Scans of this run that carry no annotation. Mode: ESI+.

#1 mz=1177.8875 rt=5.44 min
357.279 1000
785.594 285
358.282 248
786.598 140
375.290 100
787.600 39
339.267 31
359.285 31
376.292 26
275.200 24
195.138 20

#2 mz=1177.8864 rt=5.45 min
357.279 1000
785.594 298
358.282 251
786.597 147
375.289 101
787.599 45
339.267 35
359.285 30
275.200 23

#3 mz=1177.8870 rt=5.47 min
357.279 1000
785.592 348
358.281 246
786.597 202
375.289 77
787.604 42
376.294 33
359.286 28
339.268 24
749.571 22
275.199 22
201.163 20

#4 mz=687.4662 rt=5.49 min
357.277 1000
357.144 486
358.285 233
215.179 169
685.321 138
163.151 112
181.119 112
249.182 103
358.152 101
116.074 94
372.169 94
101.064 92
358.086 90
411.682 90
295.180 81
373.123 81
684.351 79
375.287 77
685.365 77
80.057 75
305.178 75
354.096 73
416.255 73
133.034 68
201.164 68
230.188 68
567.213 68
147.121 66
654.075 66
178.140 64
264.200 64
275.206 64
405.242 64
154.079 62
685.427 62
250.196 59

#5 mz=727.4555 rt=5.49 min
415.281 1000
416.288 407
358.281 271
357.280 204
417.296 148
433.292 142
434.302 137
725.343 85
724.341 70
703.295 65
133.086 63
390.268 63
344.199 58
339.262 56
725.295 56
183.116 54
489.303 52
297.253 51
337.233 49
343.903 49
397.271 49
405.222 49
201.164 48
475.254 48
610.309 48
678.351 48
166.092 46
375.290 46
449.207 46
547.324 46
176.157 45
213.850 45
335.166 45
353.180 45
353.240 45
245.200 44

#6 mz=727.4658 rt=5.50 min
415.282 1000
416.283 285
725.329 196
358.277 160
433.284 144
357.275 119
426.392 98
335.169 93
121.100 88
155.083 86
723.505 85
392.280 78
605.292 73
724.313 65
133.082 62
318.270 60
106.077 59
412.209 57
147.112 55
150.067 55
194.127 55
261.151 55
620.693 55
384.213 54
161.079 52
539.312 52
543.994 52
145.048 51
724.475 51
201.038 49
405.148 49
81.068 47
163.036 47
173.082 47
706.418 47
151.070 46

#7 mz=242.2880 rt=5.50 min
181.157 1000
109.100 636
227.204 527
153.091 491
85.099 436
197.182 382
128.147 327
183.177 309

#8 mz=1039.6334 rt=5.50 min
415.280 1000
727.462 400
416.281 348
433.281 321
231.060 169
357.144 159
181.026 138
790.888 131
227.059 128
734.431 128
126.093 124
358.280 124
657.438 121
369.217 114
671.799 114
381.217 110
627.996 110
750.552 110
948.481 110
648.469 107
858.443 107
390.317 103
348.173 100
547.257 100
600.304 100
815.446 100
735.991 97
525.287 93
625.615 93
626.485 93
691.313 93
993.375 93
227.137 86
237.186 86
174.072 83
259.147 83

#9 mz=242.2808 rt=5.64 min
242.284 1000
81.069 233
130.103 127
85.097 103
113.093 97
86.095 83
163.111 83
228.163 80
83.083 77
154.998 60
223.202 53

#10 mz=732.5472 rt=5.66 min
732.539 1000
175.135 409
131.070 365
371.172 300
117.090 261
203.127 252
387.140 248
715.522 204
729.327 178
165.085 165
168.152 161
371.300 152
407.302 152
199.090 148
205.123 148
542.662 148
729.427 148
169.103 143
657.302 143
719.442 143
729.063 143
171.107 139
270.133 139
481.256 139
550.325 135
389.197 130
295.099 126
597.383 126
661.632 126
709.272 126
715.443 126
715.559 126
183.107 122
477.247 122
614.051 122
719.342 122

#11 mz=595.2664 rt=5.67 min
595.272 1000
255.174 189
515.326 174
199.111 165
535.250 162
275.200 159
475.228 132
303.184 129
385.352 123
592.359 123
276.122 111
89.059 102
159.116 99
568.334 99
93.070 96
275.228 96
314.196 96
331.198 90
376.266 87
537.790 87
118.094 84
133.094 84
465.345 84
172.118 81
189.169 81
315.690 81
331.864 81
333.204 81
355.195 81
412.250 81
545.312 81
175.073 78
203.065 78
215.071 78
589.645 78
326.215 75

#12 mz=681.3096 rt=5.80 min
681.314 1000
276.168 199
199.123 154
215.177 151
622.254 149
359.247 144
561.267 144
334.224 134
621.282 134
623.303 131
155.107 129
133.085 124
679.449 124
674.695 119
677.047 116
501.252 111
177.111 109
85.099 104
353.316 104
372.169 104
677.954 104
89.058 101
210.114 101
375.213 101
600.438 101
560.348 93
441.240 91
106.093 88
87.045 83
131.074 83
188.106 83
195.061 83
541.291 83
649.438 83
145.065 81
271.161 81

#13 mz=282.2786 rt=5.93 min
282.276 1000
264.271 187
225.224 131
223.209 128
236.128 115
240.266 108
86.096 98
96.074 95
79.053 92
253.280 92
165.126 79
208.071 69
221.150 69
237.222 69
187.077 66
197.988 66
213.183 59
263.239 52

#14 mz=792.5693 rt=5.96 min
792.570 1000
790.591 710
133.083 388
89.059 283
117.092 243
693.480 181
694.485 92
175.131 90
177.111 82
166.083 79
209.125 79
135.104 77
687.458 76
776.551 72
224.134 69
116.072 67
122.068 67
538.894 67
556.644 66
749.457 59
225.164 56
737.369 56
635.409 54
790.861 54
362.156 53
716.539 53
131.073 51
190.103 51
441.232 51
735.360 51
118.091 49
563.014 49
578.804 49
669.362 49
158.105 48
233.157 48

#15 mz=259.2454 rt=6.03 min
230.247 1000
259.246 569
240.231 379
231.248 128
212.235 61
240.091 27
90.060 24
85.103 22
253.198 21

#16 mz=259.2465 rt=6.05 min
230.248 1000
240.231 566
259.243 429
231.253 151
212.239 128
241.234 85
242.239 69
81.970 33
85.101 31
98.105 31
232.253 27
217.855 26
241.153 24
194.971 23
213.244 22

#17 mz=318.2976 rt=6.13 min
318.300 1000
270.279 278
118.085 98
256.272 94
300.287 70
123.114 52
122.078 46
89.075 42
81.073 38
109.097 38
93.066 34
212.236 33
281.254 33
261.091 30
271.284 28
84.086 27
197.116 27
254.283 27
301.287 27
302.215 27
86.097 25
259.165 25
282.283 24
243.248 23
252.187 23
277.080 23
316.291 23
315.675 22

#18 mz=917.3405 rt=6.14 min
577.134 1000
578.136 331
193.049 164
149.023 156
579.133 103
385.090 63
913.438 40
533.111 34
848.188 27
825.547 26
577.018 25
133.085 24
386.094 24
799.504 23
325.067 21
657.355 21
765.403 21

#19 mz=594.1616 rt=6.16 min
577.137 1000
578.133 308
149.022 210
89.060 171
177.109 165
193.049 146
385.092 121
133.084 102
144.079 89
173.130 88
188.104 81
203.172 79
283.150 79
590.880 76
166.089 75
237.140 75
295.685 75
586.369 73
85.099 72
589.157 71
203.135 68
507.285 64
265.140 61
238.156 59
417.274 58
342.074 56
533.140 55
147.105 54
133.099 52
150.143 52
232.132 52
280.156 52
289.165 52
363.181 52
386.093 52
261.108 51

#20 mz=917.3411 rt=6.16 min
577.134 1000
578.138 299
149.023 130
193.048 96
579.142 69
223.148 43
121.101 38
385.096 38
185.134 34
857.427 33
533.116 30
913.438 30
173.130 28
437.275 27
915.574 25
173.095 24
341.072 23
848.089 23
265.175 21
485.289 21
523.701 21
580.145 21
914.532 21

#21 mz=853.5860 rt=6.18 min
853.590 1000
849.633 58
178.121 32
850.637 31
793.396 25
850.440 22
133.085 20
745.417 20
794.367 20
87.041 19
851.419 18
673.321 18
291.230 17
851.532 17
852.048 16
851.576 15
117.090 15
579.362 14
159.117 14
709.449 14
798.430 14
146.086 14
738.803 13
399.730 13
268.114 13
366.229 13
544.231 12
748.908 12
784.898 12
493.262 12
843.060 12
194.126 11
253.085 11
828.514 11
233.180 11
792.448 11

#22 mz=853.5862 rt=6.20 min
853.588 1000
795.403 49
221.138 44
133.088 38
851.646 38
291.235 27
793.401 26
849.640 25
850.636 25
87.042 24
654.387 23
178.124 22
511.303 22
121.102 21
120.080 19
622.647 19
171.119 19
282.283 19
407.202 19
515.337 18
850.492 17
279.197 17
772.196 16
269.157 15
816.522 15
829.344 15
102.068 15
166.089 15
177.112 15
256.167 15
638.049 15
118.084 15
244.131 15
355.255 15
613.300 15
849.685 15

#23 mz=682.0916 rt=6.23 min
133.085 1000
682.086 993
89.058 825
680.102 750
680.432 663
177.112 565
221.138 305
291.231 297
674.427 268
247.205 266
146.094 243
254.143 243
144.077 242
679.114 224
451.230 221
674.755 219
87.043 206
166.089 198
265.162 184
188.100 176
232.130 165
210.119 161
134.088 155
121.065 152
679.443 152
124.078 148
407.205 146
165.090 139
102.066 138
199.127 130
675.099 130
495.253 120
330.737 116
117.091 106
131.068 104
155.100 100

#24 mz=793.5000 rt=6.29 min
790.999 1000
791.502 950
133.086 285
89.059 266
177.112 185
291.233 157
247.205 153
789.521 122
221.138 107
782.986 76
87.043 70
407.206 65
790.025 63
265.166 59
782.489 58
451.229 57
309.192 57
121.064 56
199.125 56
131.069 50
144.078 50
147.081 47
243.154 45
85.101 44
495.256 42
166.092 42
117.091 38
127.147 36
783.487 35
292.235 33
124.079 32
273.221 31
248.209 31
165.089 30
175.099 29
335.258 27

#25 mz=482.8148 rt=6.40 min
133.084 1000
85.101 840
121.064 722
127.146 585
177.110 577
89.058 548
474.297 480
291.228 470
247.204 446
165.091 378
199.123 331
87.042 299
481.267 297
474.806 288
409.253 284
411.231 276
451.238 237
408.754 227
482.813 217
411.735 200
210.119 192
232.130 192
480.265 180
166.092 174
227.200 160
147.085 145
407.202 131
243.146 127
164.103 125
196.109 125
175.094 119
128.150 117
205.124 115
371.227 115

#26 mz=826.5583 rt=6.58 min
826.559 1000
823.409 82
824.406 60
822.606 48
823.616 34
763.385 26
89.057 22
177.110 22
824.565 18
133.086 17
823.511 16
824.492 12
583.328 12

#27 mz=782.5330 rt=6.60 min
782.532 1000
778.580 46
133.085 24
780.535 15
779.584 14

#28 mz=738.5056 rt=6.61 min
738.506 1000
735.548 21
734.556 20
89.060 19
177.116 16
133.085 15

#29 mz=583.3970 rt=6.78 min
581.330 1000
521.309 223
133.087 172
461.289 150
89.058 138
177.113 114
583.395 92
522.309 87
401.264 74
199.122 74
462.288 63
574.382 62
580.417 61
259.240 55
580.353 46
166.089 46
574.877 43
221.138 41
254.141 38
87.044 36
85.100 36
175.146 36
144.076 34
377.215 33
341.249 32
127.148 30
575.381 30
402.266 28
232.132 27
483.279 27
520.326 27
581.415 26
135.115 22
102.067 22
257.195 20

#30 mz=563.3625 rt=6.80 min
563.359 1000
561.390 277
560.878 216
133.085 181
89.059 131
552.872 92
177.112 84
552.371 68
553.375 62
461.771 57
561.342 52
210.117 46
166.089 39
221.135 35
113.135 33
461.266 33
271.265 32
155.098 29
243.148 27
102.065 27
279.709 27
85.100 26
399.272 26
169.118 25
287.149 25
254.139 25
463.269 25
561.299 24
188.105 24
90.064 23
167.084 23

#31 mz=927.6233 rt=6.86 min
927.624 1000
925.481 216
923.672 101
865.455 50
89.060 44
924.671 41
923.502 34
924.492 32
177.111 26
133.085 26
805.432 23
866.459 21
745.419 20
685.396 18
625.379 18
686.403 15
565.349 14
925.396 13
925.686 12
923.578 11
806.432 10
505.332 10
867.446 9
863.479 9
626.379 9
925.628 8
567.372 8
87.043 8
145.101 8
197.134 7
625.305 7
925.334 7
364.309 7
746.394 7
804.446 7
839.585 7

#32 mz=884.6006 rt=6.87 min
884.601 1000
880.644 64
881.648 22
882.579 15
133.086 13
881.500 13
882.505 11

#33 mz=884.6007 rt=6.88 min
884.602 1000
880.656 60
89.058 40
881.495 22
881.647 20
881.575 18
882.506 15
882.423 13

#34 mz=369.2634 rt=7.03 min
369.261 1000
352.321 141
123.082 70
208.211 70
220.959 65
135.115 63
253.154 61
111.083 59
367.226 53
97.064 51
172.108 51
211.169 51
187.090 49
367.281 47
309.156 45
299.048 43
334.311 41
327.083 39
367.756 37

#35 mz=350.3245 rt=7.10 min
151.095 1000
333.301 806
334.302 204
89.058 165
133.084 129
277.194 84
197.117 82
183.213 62
119.081 57
116.071 53
113.131 52
172.077 50
109.096 48
271.259 48
165.037 46
227.200 46
98.982 43
151.070 43
289.219 40
348.341 40
159.079 38
179.001 34
85.100 33
239.241 31
347.329 31
152.097 29

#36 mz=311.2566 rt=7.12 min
311.255 1000
309.143 42
134.958 41
77.007 35
121.108 33
199.099 32
125.135 25
261.250 22

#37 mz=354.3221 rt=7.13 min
331.298 1000
99.068 270
89.062 254
135.086 254
239.907 238
77.003 230
117.076 214
181.019 214
95.017 198
132.090 190
224.116 190
332.302 190
153.099 182
177.158 182
275.233 182
331.247 167
181.199 159
87.048 151
177.123 151
235.245 143
281.276 143
322.308 143

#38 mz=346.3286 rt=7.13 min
346.331 1000
298.307 226
104.068 75
82.074 54
95.084 53
328.210 49
329.246 47
344.316 46
283.319 42
305.172 42
156.155 39
191.142 39
177.144 35
305.074 35
131.082 33
133.084 32
119.071 30
330.281 30
344.216 28

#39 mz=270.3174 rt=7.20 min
270.316 1000
227.210 161
194.054 104
111.114 81
81.032 64
228.221 57

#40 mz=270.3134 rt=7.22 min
270.315 1000
227.084 58
151.145 43
253.089 41
170.120 39
230.143 34

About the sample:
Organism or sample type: Homo sapiens
Mass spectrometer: maXis
Study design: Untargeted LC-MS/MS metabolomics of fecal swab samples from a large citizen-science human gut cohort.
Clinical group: unhealthy (not otherwise specified)
Material: feces
Extract: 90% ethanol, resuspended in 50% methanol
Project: AmericanGut3K dataset
